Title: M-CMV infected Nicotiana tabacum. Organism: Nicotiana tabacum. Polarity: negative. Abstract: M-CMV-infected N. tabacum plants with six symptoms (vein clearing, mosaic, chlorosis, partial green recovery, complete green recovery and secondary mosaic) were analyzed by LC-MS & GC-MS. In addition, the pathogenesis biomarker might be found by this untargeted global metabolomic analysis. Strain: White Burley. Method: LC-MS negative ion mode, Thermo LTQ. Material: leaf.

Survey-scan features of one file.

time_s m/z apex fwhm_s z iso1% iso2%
283 483.2 1.8e3 3 - - -
283 333.3 1.6e3 4 - - -
283 335.0 1.3e3 11 - - -
283 525.1 1.2e3 5 - - -
283 683.2 1.2e3 5 - - -
283 671.3 1.1e3 4 1 59 -
283 599.4 9.1e2 12 - - -
283 337.2 8.4e2 8 - - -
283 667.5 6.8e2 10 - - -
283 485.1 6.1e2 7 - - -
283 476.4 5.3e2 7 - - -
283 863.0 5.2e2 4 - - -
284 714.4 1.9e3 3 - - -
284 737.1 1.8e3 2 - - -
284 96.2 1.4e3 3 - - -
284 524.6 9.7e2 5 - - -
284 597.5 9.1e2 5 - - -
284 697.3 7.5e2 6 - - -
284 426.9 5.5e2 9 - - -
284 160.3 1.4e3 10 - - -
284 651.2 9.2e2 7 - - -
284 388.5 8.0e2 3 - - -
284 723.3 7.9e2 5 1 62 -
284 649.2 7.5e2 5 - - -
284 262.4 6.7e2 7 - - -
284 505.4 6.0e2 14 - - -
284 252.4 5.6e2 4 - - -
284 402.1 5.2e2 7 - - -
284 687.2 5.1e2 3 - - -
284 743.4 5.0e2 2 - - -
285 329.4 4.4e3 2 1 24 -
285 270.3 2.1e3 2 - - -
285 586.3 2.1e3 2 - - -
285 567.3 1.6e3 3 - - -
285 398.7 1.4e3 3 - - -
285 261.3 9.1e2 3 - - -
285 391.0 8.4e2 3 - - -
285 332.7 8.4e2 6 - - -
285 549.0 8.3e2 4 - - -
285 653.1 7.2e2 7 - - -
